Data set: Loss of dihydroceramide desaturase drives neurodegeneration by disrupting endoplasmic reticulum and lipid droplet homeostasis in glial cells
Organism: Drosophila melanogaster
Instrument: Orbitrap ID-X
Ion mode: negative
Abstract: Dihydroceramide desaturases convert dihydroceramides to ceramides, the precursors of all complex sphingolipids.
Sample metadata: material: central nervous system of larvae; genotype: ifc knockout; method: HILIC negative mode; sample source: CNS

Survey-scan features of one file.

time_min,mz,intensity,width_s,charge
3.16,83.025,5.1e4,28,-
3.16,135.945,5.1e4,15,-
3.19,91.022,6.2e4,15,-
3.25,128.035,4.7e4,21,-
3.28,98.967,7.8e4,32,-
3.28,135.945,5.3e4,19,1
3.28,126.905,5.1e4,26,-
3.34,128.035,4.7e4,7,-
3.44,164.072,1.3e5,15,1
3.44,91.022,6.1e4,9,-
3.44,83.025,5.1e4,24,-
3.44,68.014,2.8e4,104,-
3.44,200.048,2.6e4,11,1
3.47,97.041,3.3e4,21,-
3.50,126.905,5.0e4,13,-
3.53,96.969,4.4e4,17,-
3.59,96.970,2.2e5,43,-
3.62,94.980,1.8e5,9,-
3.69,96.970,2.2e5,7,-
3.69,98.967,9.5e4,22,1
3.72,97.041,3.7e4,13,-
3.72,92.928,2.9e4,9,-
3.72,179.056,2.6e4,6,-
3.75,226.996,2.8e5,9,1
3.75,93.009,1.2e5,52,1
3.75,91.022,1.1e5,15,1
3.75,112.985,7.9e4,58,-
3.75,128.035,6.5e4,31,1
3.75,88.004,3.5e4,9,-
3.75,116.035,2.6e4,9,-
3.78,126.905,7.6e4,18,-
3.78,91.030,4.4e4,9,1
3.78,135.945,4.4e4,45,-
3.78,88.040,3.6e4,18,1
3.78,89.024,2.9e4,28,-
3.81,166.054,1.1e5,11,1
3.81,254.015,3.4e4,15,1
3.81,129.019,3.0e4,44,1
3.84,267.074,8.3e4,11,1
3.87,130.087,2.2e5,11,1
3.87,91.022,1.1e5,9,-
3.87,130.086,5.2e4,16,1
3.87,99.020,3.6e4,13,-
3.90,135.030,4.4e4,5,-
3.99,94.981,3.5e5,9,-
4.02,91.030,4.7e4,18,-
4.02,97.041,3.1e4,17,-
4.09,94.981,3.6e5,22,-
4.09,130.087,1.4e5,11,-
4.09,91.022,1.2e5,13,-
4.09,126.905,6.9e4,13,-
4.09,99.020,3.5e4,9,-
4.12,88.040,3.4e4,15,-
4.21,166.054,1.4e5,60,-
4.21,126.905,6.6e4,7,-
4.24,128.035,4.3e4,11,-
4.27,97.041,3.1e4,35,-
4.30,195.051,8.8e4,9,-
4.33,91.022,1.2e5,19,-
4.37,91.030,4.6e4,17,1
4.37,88.040,3.7e4,13,-
4.37,114.936,2.9e4,37,-
4.43,203.082,1.2e5,9,1
4.43,128.035,4.0e4,15,-
4.46,93.009,1.2e5,24,-
4.46,245.043,3.8e4,9,-
4.52,116.928,5.0e4,13,-
4.52,91.030,4.1e4,54,-
4.55,175.024,1.3e5,13,1
4.55,126.905,6.3e4,15,-
4.58,94.981,3.4e5,13,-
4.58,128.035,3.9e4,15,-
4.65,175.025,4.6e5,9,1
4.65,175.022,6.4e4,11,-
4.68,91.022,1.2e5,34,-
4.68,112.985,4.5e4,26,-
4.71,114.055,8.2e4,13,-
4.71,99.020,3.7e4,22,1
4.77,93.009,1.1e5,15,-
4.77,83.025,3.6e4,13,-
4.80,114.056,2.4e5,7,1
4.83,89.024,2.9e4,60,-
4.83,242.052,2.7e4,11,-
4.86,93.009,1.1e5,9,1
4.86,128.035,4.1e4,43,1
4.93,126.905,6.5e4,45,-
4.93,195.051,3.0e4,11,1
4.96,166.054,1.2e5,32,-
4.96,110.985,3.5e4,8,-
4.96,97.041,3.1e4,30,-
4.99,116.928,4.0e4,32,-
5.05,180.065,5.4e4,9,-
5.11,180.066,1.8e5,8,-
5.11,91.022,1.1e5,26,-
5.11,112.985,3.8e4,23,-
5.24,181.071,1.1e5,6,1
5.27,94.981,3.0e5,8,-
5.27,93.009,1.1e5,25,1
5.33,350.049,3.1e4,9,1
5.37,91.030,3.3e4,15,1
5.40,124.006,2.2e5,11,1
5.40,124.006,4.2e4,8,1
5.43,93.009,1.1e5,13,-
5.49,124.007,6.3e5,9,1
5.52,99.020,3.8e4,49,-
5.56,112.985,3.7e4,13,-
5.59,97.041,3.1e4,21,-
5.62,94.981,4.3e5,11,-
5.62,118.051,9.5e4,9,-
5.65,166.054,9.2e4,61,-
5.65,91.030,3.2e4,55,1
5.68,83.025,3.0e4,33,-
5.71,346.055,3.6e5,11,1
5.78,188.055,7.4e4,6,1
5.78,126.905,6.1e4,24,-
5.78,128.035,5.9e4,22,-
5.81,93.009,1.2e5,19,-
5.81,146.044,9.5e4,9,-
5.84,146.045,5.5e5,6,-
5.84,188.056,1.7e5,7,1
5.84,102.056,3.2e4,7,-
5.87,88.040,1.4e5,11,1
5.87,128.035,9.7e4,9,1
5.87,168.028,2.8e4,9,-
5.90,306.077,7.7e5,9,1
5.90,102.056,4.7e4,7,-
5.90,117.019,3.4e4,13,1
5.93,88.040,3.0e5,9,1
5.96,154.062,6.7e5,5,1
5.96,154.061,1.0e5,9,1
5.99,94.981,2.8e5,7,-
5.99,117.019,7.8e4,9,1
5.99,93.046,5.0e4,11,1
6.02,174.040,8.1e5,7,1
6.02,174.038,1.2e5,7,-
6.02,175.044,4.7e4,9,-
6.08,130.051,5.1e4,11,1
6.11,132.030,1.6e5,7,1
6.11,132.029,2.9e4,5,1
6.14,99.020,3.8e4,13,1
6.17,132.030,3.5e5,7,1
6.17,131.046,1.3e5,7,-
6.20,127.051,3.0e4,11,1
6.23,145.062,3.8e5,7,1
6.23,91.022,1.2e5,48,1
6.23,662.103,6.3e4,9,1
6.23,128.035,4.5e4,25,-
6.26,487.179,9.3e4,7,1
6.26,145.060,3.9e4,7,-
6.26,99.020,3.9e4,24,-
6.26,474.147,3.6e4,7,-
6.26,473.163,3.1e4,7,-
6.29,171.006,3.3e5,5,1
6.29,171.005,6.0e4,12,1
6.29,112.985,4.3e4,33,-
6.29,496.179,2.9e4,11,1
6.32,341.109,3.2e6,9,1
6.32,404.105,2.0e5,9,1
6.32,683.225,1.7e5,9,1
6.32,513.123,1.3e5,7,1
6.32,384.115,1.1e5,9,1
6.32,126.905,6.6e4,11,-
6.32,147.029,4.5e4,9,-
6.32,855.240,3.7e4,7,1
6.32,363.091,2.9e4,11,1
6.35,93.009,1.2e5,31,-
6.35,102.056,4.5e4,9,1
6.35,83.025,3.0e4,22,-
6.38,489.147,7.6e4,7,1
6.44,104.035,1.0e5,9,1
6.44,148.033,7.1e4,7,1
6.44,96.970,6.7e4,7,-
6.44,74.025,6.0e4,13,-
6.44,168.990,5.9e4,7,-
6.56,214.049,3.9e5,9,1
6.56,93.009,1.0e5,21,-
6.56,214.045,4.9e4,8,-
6.56,128.035,3.4e4,21,-
6.56,97.041,2.8e4,17,1
6.56,91.030,2.6e4,25,-
6.60,83.025,2.7e4,9,-
6.63,258.039,4.1e4,9,1
6.66,194.945,2.1e5,9,1
6.66,78.958,6.2e4,8,-
6.66,194.943,2.8e4,15,-
6.69,78.959,3.9e5,9,-
6.69,196.895,6.0e4,8,-
6.72,158.925,4.3e4,13,-
6.75,194.946,5.7e5,11,1
6.75,292.923,2.7e5,13,-
6.78,78.959,4.1e5,17,-
6.78,390.901,3.0e4,15,-
6.82,78.959,3.4e5,6,-
6.85,133.014,3.0e5,4,1
6.85,606.075,6.1e4,9,1
6.85,133.013,5.1e4,8,1
6.91,94.981,1.2e5,9,-
6.94,115.004,3.5e4,8,-
6.94,128.035,2.8e4,9,-
6.97,126.905,4.7e4,10,-
6.97,99.020,3.2e4,9,-
7.04,93.009,1.0e5,23,-
7.07,140.012,3.2e4,11,-
7.13,91.022,1.2e5,47,-
7.20,426.022,1.3e5,10,1
7.20,91.021,2.6e4,47,-
7.23,259.023,1.5e5,10,1
7.26,126.905,5.2e4,31,-
7.36,93.009,1.1e5,19,-
7.36,112.985,3.6e4,55,-
7.39,99.020,4.0e4,27,-
7.42,94.981,1.6e5,11,-
7.42,91.022,1.2e5,15,-
7.52,565.048,3.5e4,10,1
7.52,97.041,2.8e4,36,-
7.55,94.981,1.6e5,31,-
7.55,166.054,3.3e4,166,-
7.55,116.928,3.0e4,13,-
7.55,98.025,2.6e4,25,1
7.58,116.035,4.1e4,25,1
7.58,99.020,4.0e4,11,1
7.64,126.905,5.6e4,15,-
7.68,94.981,1.6e5,13,-
7.68,91.022,1.3e5,13,-
7.68,93.009,1.2e5,17,1
7.68,88.040,4.7e4,63,-
7.68,99.020,4.3e4,31,-
7.71,128.035,3.6e4,59,-
7.74,96.960,1.0e5,8,-
7.77,259.023,3.6e5,10,1
7.77,94.980,3.6e4,29,-
7.77,91.030,2.6e4,21,-
7.80,112.985,3.5e4,23,-
7.83,88.988,1.8e5,13,1
7.83,88.987,4.1e4,10,1
7.87,88.987,3.6e4,19,1
7.90,88.040,4.5e4,17,-
7.90,184.985,3.0e4,8,-
7.93,96.960,2.4e5,6,-
7.96,98.956,3.2e4,8,-
7.99,96.960,9.5e5,8,-
7.99,96.959,2.3e5,8,-
7.99,194.927,1.8e5,6,-
8.03,184.985,7.8e4,8,1
8.03,98.956,4.4e4,8,-
8.03,282.953,4.1e4,8,-
8.06,91.022,1.3e5,8,-
8.06,88.040,4.1e4,6,1
8.09,253.071,4.1e4,10,1
8.12,96.970,8.1e4,29,-
8.12,126.905,5.2e4,11,-
8.19,94.981,1.6e5,19,-
8.19,99.020,4.3e4,34,-
8.28,128.035,3.7e4,38,1
8.28,112.985,3.5e4,32,-
8.28,91.021,3.0e4,13,-
8.31,166.975,4.1e4,8,-
8.34,97.041,3.1e4,31,-
8.38,91.022,1.4e5,11,-
8.41,96.970,6.2e4,15,-
8.41,116.928,4.6e4,27,-
8.44,88.040,4.5e4,32,-
8.47,91.021,3.2e4,10,-
8.50,126.905,5.4e4,19,-
8.57,99.020,4.3e4,17,-
8.57,93.001,2.7e4,75,-
8.63,93.009,1.2e5,53,-
8.63,97.041,3.3e4,8,-
8.63,93.009,2.6e4,52,-
8.66,96.970,4.9e4,19,-
8.70,174.956,4.8e4,15,-
8.73,99.020,4.3e4,15,-
8.76,91.022,1.5e5,44,-
8.76,126.905,5.2e4,36,-
8.76,88.040,4.6e4,13,1
8.76,128.035,3.7e4,11,1
8.76,97.041,3.1e4,9,-
8.79,112.985,3.4e4,19,-
8.79,93.001,2.8e4,40,-
8.82,174.956,1.0e5,8,-
8.88,97.041,3.0e4,31,-
8.92,94.981,1.5e5,46,-
8.95,91.022,1.4e5,15,-
8.95,99.020,4.1e4,21,-
8.95,116.928,3.0e4,23,-
8.98,96.970,4.1e4,13,-
8.98,112.985,3.4e4,10,-
9.01,128.035,3.6e4,15,1
9.01,191.020,3.1e4,34,1
9.01,74.025,2.6e4,115,-
9.04,338.989,4.6e4,13,1
9.08,156.946,1.9e5,15,1
9.08,156.944,3.2e4,19,1
9.14,174.957,2.8e5,17,-
9.20,99.020,3.9e4,19,-
9.24,196.939,3.0e4,29,-
9.30,174.954,5.3e4,8,1
9.33,174.957,3.6e5,11,1
9.36,126.905,4.5e4,10,-
9.40,156.946,2.9e5,19,-
9.40,93.001,2.6e4,19,1
9.43,97.041,2.8e4,13,-
9.46,96.970,2.7e4,17,-
9.49,174.956,3.9e5,12,-
9.49,156.946,3.0e5,8,-
9.49,196.939,3.4e4,46,-
9.52,96.960,2.6e4,17,-
9.56,99.020,4.1e4,10,-
9.59,126.905,4.5e4,19,-
9.59,128.035,3.4e4,23,-
9.62,91.022,1.4e5,8,-
9.62,83.025,2.6e4,40,-
9.65,93.009,1.2e5,61,-
9.65,94.981,1.2e5,35,-
9.65,88.040,4.2e4,19,-
9.68,156.946,3.2e5,15,1
9.72,91.022,1.6e5,13,-
9.78,126.905,4.5e4,8,-
9.84,88.040,4.4e4,12,-
9.84,99.020,3.7e4,12,-
9.84,112.985,3.2e4,29,-
9.88,91.022,1.4e5,12,-
9.91,174.957,4.4e5,25,-
9.91,156.946,3.3e5,12,-
9.91,350.921,5.0e4,104,-
9.91,97.041,2.7e4,23,-
9.94,156.944,5.3e4,8,-
10.00,99.020,4.1e4,36,-
10.04,93.001,2.8e4,17,-
10.07,174.957,4.2e5,15,1
10.07,156.946,3.2e5,12,-
10.07,93.009,1.1e5,13,-
10.07,97.041,2.8e4,15,-
10.10,128.035,3.3e4,31,-
10.16,93.009,1.2e5,10,-
10.16,116.928,5.2e4,8,-
10.16,112.985,2.9e4,12,-
10.20,196.939,3.4e4,21,-
10.23,91.022,1.5e5,25,-
10.32,174.956,4.1e5,8,1
10.36,156.946,3.0e5,13,-
10.36,99.020,4.0e4,12,1
10.36,112.985,2.9e4,8,-
10.36,97.041,2.9e4,11,-
10.42,156.944,4.5e4,8,-
10.45,99.020,3.8e4,8,1
10.48,126.905,4.8e4,23,-
10.48,238.892,4.1e4,10,-
10.48,97.041,2.8e4,8,-
10.52,196.939,3.2e4,19,-
10.52,112.985,3.0e4,15,-
10.55,99.020,4.1e4,13,-
10.61,91.022,1.6e5,25,-
10.61,94.981,1.2e5,35,-
10.61,88.040,4.2e4,33,-
10.68,93.001,3.1e4,35,-
10.71,156.946,3.1e5,27,-
10.71,112.985,3.1e4,153,-
10.71,97.041,3.1e4,19,-
10.74,88.040,4.1e4,8,-
10.74,128.035,3.3e4,27,-
10.77,196.939,2.9e4,10,-
10.80,93.009,1.2e5,17,-
10.80,126.905,4.5e4,29,-
10.87,173.104,9.7e4,6,-
10.87,74.025,2.6e4,15,-
10.93,94.981,1.2e5,23,-
10.93,131.083,8.2e4,10,1
10.93,93.009,2.6e4,29,-
10.96,173.104,2.1e5,10,1
10.96,93.001,3.2e4,11,-
10.96,173.102,3.1e4,10,1
11.00,91.022,1.7e5,21,-
11.03,88.040,4.1e4,39,-
11.03,97.041,3.0e4,15,-
11.06,83.025,2.7e4,31,-
11.09,196.939,2.8e4,8,-
11.16,94.981,1.1e5,19,-
11.19,174.957,3.9e5,15,-
11.19,156.946,3.0e5,21,1
11.19,128.035,3.3e4,31,-
11.22,91.022,1.7e5,21,-
11.22,93.001,3.2e4,19,1
11.22,97.041,3.1e4,12,-
11.29,116.928,3.7e4,8,-
11.32,126.905,4.1e4,19,-
11.35,174.957,3.9e5,17,-
11.45,83.025,2.7e4,19,-
11.51,91.022,1.7e5,10,1
11.51,93.009,1.2e5,23,1
11.51,94.981,1.2e5,31,-
11.51,99.020,4.3e4,33,-
11.51,91.021,3.9e4,45,-
11.54,126.905,4.4e4,17,-
11.54,88.040,4.1e4,19,-
11.54,196.939,3.6e4,15,-
11.54,93.001,3.3e4,12,1
11.64,196.938,4.0e4,10,-
11.70,93.001,3.0e4,10,-
11.80,93.009,1.1e5,22,1
